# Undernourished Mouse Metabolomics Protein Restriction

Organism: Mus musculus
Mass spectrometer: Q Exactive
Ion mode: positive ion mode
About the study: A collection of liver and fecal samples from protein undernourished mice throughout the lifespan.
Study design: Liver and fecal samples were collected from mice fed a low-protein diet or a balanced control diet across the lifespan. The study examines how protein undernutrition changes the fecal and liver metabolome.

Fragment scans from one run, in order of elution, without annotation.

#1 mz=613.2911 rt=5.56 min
81.071,0.10 93.071,0.08 95.087,0.11 105.071,0.14 107.087,0.08 119.087,0.10 126.024,0.76 131.087,0.07 133.103,0.09 145.103,0.09 157.103,0.11 159.119,0.13 171.119,0.08 180.104,0.28 185.135,0.11 199.150,0.15 208.067,0.17 209.135,0.22 213.166,0.12 225.167,0.07 227.146,0.20 227.183,0.09 319.247,0.20 337.257,0.39 462.273,1.00 480.285,0.60 498.295,0.42 516.307,0.19

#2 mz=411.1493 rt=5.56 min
107.051,1.00 111.045,0.04 147.046,0.04 153.057,0.05 166.089,0.08 179.036,0.29 193.052,0.34 299.095,0.45 317.107,0.05

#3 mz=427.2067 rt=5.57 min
67.055,0.05 81.071,0.05 93.071,0.05 109.103,0.09 121.066,0.04 126.024,0.18 136.090,0.06 137.098,0.13 164.086,0.17 165.093,1.00 166.096,0.16 176.086,0.05 177.094,0.05 189.094,0.05 203.109,0.08 204.114,0.07 205.126,0.06 301.185,0.09 302.188,0.13 374.281,0.04 427.208,0.67

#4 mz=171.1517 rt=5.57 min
55.055,0.24 72.045,0.98 83.087,0.30 89.072,1.00 111.082,0.07 125.098,0.05 171.151,0.82

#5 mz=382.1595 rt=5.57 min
134.048,0.08 182.052,1.00 194.052,0.29 250.115,0.56 382.159,0.54

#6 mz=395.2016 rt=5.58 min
96.082,0.05 107.051,0.10 120.082,0.15 121.090,0.04 124.077,0.24 165.020,0.08 197.086,0.04 198.094,0.17 212.110,0.36 226.126,0.43 254.120,0.09 270.116,0.05 271.124,1.00 272.131,0.69 301.074,0.05 395.201,0.97

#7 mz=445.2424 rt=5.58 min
81.071,0.05 126.024,0.08 137.098,0.08 165.093,1.00 166.097,0.04 276.129,0.15 428.214,0.12

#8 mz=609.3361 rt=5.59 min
55.055,0.05 83.087,0.06 106.067,0.09 108.082,0.31 148.077,0.44 150.093,0.29 166.088,1.00 168.104,0.49 180.105,0.12 273.163,0.07 275.178,0.06 291.174,0.32 293.190,0.41

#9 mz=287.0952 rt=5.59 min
67.019,0.05 81.071,0.08 91.055,0.05 107.087,0.04 119.051,0.17 123.082,0.06 147.046,0.50 167.036,1.00 195.142,0.05 287.094,0.96

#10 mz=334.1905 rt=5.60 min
55.055,0.12 57.034,0.17 59.050,0.21 67.055,0.08 69.071,0.35 73.066,0.08 79.055,0.26 81.071,0.17 85.066,0.10 91.055,0.10 93.071,0.09 95.087,0.21 97.066,1.00 99.045,0.16 101.061,0.59 109.066,0.23 111.046,0.15 111.082,0.19 113.061,0.66 115.077,0.19 121.066,0.12 123.082,0.15 131.072,0.13 149.061,0.27 167.073,0.09 169.088,0.09 171.104,0.09 334.189,0.20

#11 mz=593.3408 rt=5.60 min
55.055,0.04 83.087,0.05 136.077,0.15 164.073,0.18 180.104,0.17 211.125,0.17 212.134,0.11 225.141,0.12 269.132,0.06 270.139,0.05 271.148,0.11 283.147,0.07 285.163,0.37 301.159,0.04 303.175,0.06 343.169,0.53 344.176,1.00 345.176,0.04 468.255,0.14 469.263,0.08 593.340,0.68

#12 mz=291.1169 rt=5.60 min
106.066,0.04 166.088,0.20 289.101,1.00 291.117,0.57

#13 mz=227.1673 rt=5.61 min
57.071,0.18 125.098,0.04 153.093,0.11 209.156,1.00 227.167,0.07

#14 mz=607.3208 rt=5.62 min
106.067,0.10 148.078,0.44 166.088,1.00 180.104,0.05 273.163,0.06 291.174,0.36

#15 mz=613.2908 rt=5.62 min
95.087,0.09 105.071,0.12 107.087,0.09 109.103,0.07 119.087,0.13 126.024,0.70 133.103,0.08 145.103,0.10 147.118,0.08 157.102,0.10 159.119,0.14 169.104,0.07 171.119,0.08 180.105,0.19 185.135,0.08 199.151,0.15 208.067,0.17 209.135,0.24 211.150,0.08 213.166,0.11 227.146,0.10 227.183,0.08 319.245,0.24 337.256,0.31 462.273,1.00 480.283,0.59 498.295,0.45 516.307,0.18

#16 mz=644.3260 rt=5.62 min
55.055,0.04 120.082,0.09 124.077,0.06 126.093,0.06 132.083,0.05 134.098,0.04 138.093,0.06 148.078,0.15 162.093,1.00 166.088,0.06 180.104,0.61 181.108,0.09 188.073,0.04 206.084,0.53 216.105,0.04 262.110,0.05 280.122,0.06 519.240,0.22 626.314,0.05 644.327,0.19

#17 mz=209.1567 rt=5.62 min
55.055,0.01 57.071,0.20 68.998,0.03 69.071,0.02 83.050,0.02 83.087,0.02 93.071,0.02 95.087,0.01 97.066,0.01 106.043,0.01 109.066,0.02 109.103,0.01 111.082,0.02 121.066,0.01 121.103,0.02 123.119,0.01 125.098,0.05 135.082,0.01 149.062,0.03 153.093,0.11 209.156,1.00

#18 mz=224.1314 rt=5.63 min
53.039,0.03 58.066,0.13 60.082,0.09 77.040,0.03 79.055,0.22 91.055,0.16 93.071,0.63 95.050,0.04 105.046,0.03 113.965,0.06 119.051,0.09 121.066,0.24 141.960,0.04 159.972,0.04 165.057,0.35 224.131,1.00

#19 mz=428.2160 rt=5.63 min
109.103,0.05 126.023,0.04 137.098,0.10 165.093,1.00 276.130,0.11

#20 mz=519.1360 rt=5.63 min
97.030,0.14 107.051,0.37 109.030,0.06 113.025,0.30 125.025,0.38 126.023,0.04 153.020,0.13 165.020,0.40 167.036,0.05 177.020,0.15 183.031,0.10 195.031,0.10 241.052,0.04 259.064,0.07 271.063,0.11 277.037,0.16 283.064,0.08 289.038,0.46 383.081,1.00 395.080,0.05 407.081,0.05 413.093,0.12 425.092,0.06 519.135,0.14

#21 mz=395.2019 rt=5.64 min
79.055,0.04 96.082,0.07 107.051,0.24 120.082,0.16 121.090,0.05 124.077,0.23 139.041,0.07 165.020,0.18 183.031,0.07 197.086,0.04 198.094,0.17 211.102,0.05 212.110,0.36 226.125,0.46 254.121,0.09 255.092,0.05 270.117,0.05 271.124,1.00 272.131,0.67 289.075,0.05 301.074,0.18 395.201,0.91

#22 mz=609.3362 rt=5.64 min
106.067,0.09 108.082,0.30 126.093,0.05 148.078,0.49 150.093,0.30 166.089,1.00 168.104,0.46 273.162,0.05 275.179,0.08 291.174,0.33 293.190,0.36

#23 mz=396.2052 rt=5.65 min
107.050,0.20 108.054,0.05 120.082,0.17 124.077,0.22 125.081,0.05 139.040,0.06 165.020,0.08 166.023,0.07 194.100,0.06 198.094,0.12 199.099,0.05 211.101,0.05 212.110,0.25 213.113,0.12 226.125,0.27 227.129,0.20 254.121,0.06 270.116,0.05 271.124,0.72 272.129,1.00 273.135,0.34 290.077,0.05 301.074,0.06 302.077,0.07 396.204,0.71

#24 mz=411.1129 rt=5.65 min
97.030,0.16 113.025,0.18 119.051,0.06 125.025,0.36 147.046,0.23 149.026,0.07 167.036,0.99 179.036,0.69 197.048,0.10 287.096,0.26 291.054,1.00 299.095,0.07 411.113,0.39

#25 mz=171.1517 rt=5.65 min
55.055,0.25 72.045,1.00 83.087,0.32 89.072,0.78 111.082,0.05 125.098,0.04 148.979,0.05 171.152,0.96

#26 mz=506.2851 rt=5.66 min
55.055,0.06 67.055,0.05 81.071,0.10 85.066,0.05 93.071,0.07 95.087,0.10 105.071,0.10 107.087,0.12 109.103,0.05 119.087,0.11 121.103,0.06 123.082,0.05 131.087,0.08 133.103,0.12 145.103,0.12 147.119,0.08 157.103,0.06 159.119,0.16 171.119,0.06 173.135,0.07 185.135,0.08 199.151,0.10 211.150,0.05 213.166,0.08 227.183,0.06 245.156,0.05 355.268,1.00 373.278,0.68

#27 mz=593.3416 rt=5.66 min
55.055,0.05 83.087,0.04 121.090,0.04 136.077,0.14 164.073,0.14 180.104,0.11 211.126,0.15 212.134,0.08 225.141,0.13 269.132,0.04 270.140,0.09 271.148,0.10 283.148,0.05 285.163,0.35 343.169,0.54 344.177,1.00 468.255,0.15 469.263,0.10 593.341,0.84

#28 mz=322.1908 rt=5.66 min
53.003,0.05 53.040,0.11 55.055,0.70 57.035,1.00 59.050,0.19 66.909,0.05 67.055,0.24 69.035,0.42 71.050,0.31 72.058,0.09 73.066,0.18 75.045,0.18 83.050,0.37 83.086,0.07 85.029,0.07 85.066,0.33 86.074,0.07 93.071,0.15 95.050,0.16 95.087,0.49 97.066,0.25 99.045,0.54 101.061,0.09 111.082,0.76 113.061,0.39 145.013,0.07

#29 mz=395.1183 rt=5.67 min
79.055,0.05 96.082,0.05 107.051,0.51 120.083,0.17 121.090,0.05 124.077,0.26 139.041,0.17 153.020,0.04 165.020,0.49 179.036,0.06 183.031,0.15 198.094,0.19 211.102,0.04 212.110,0.34 226.126,0.48 254.122,0.09 255.092,0.04 271.124,1.00 272.132,0.75 289.075,0.08 301.075,0.39

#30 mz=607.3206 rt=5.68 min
106.066,0.10 124.077,0.04 148.078,0.42 166.089,1.00 180.104,0.16 273.164,0.07 291.174,0.35 303.175,0.06
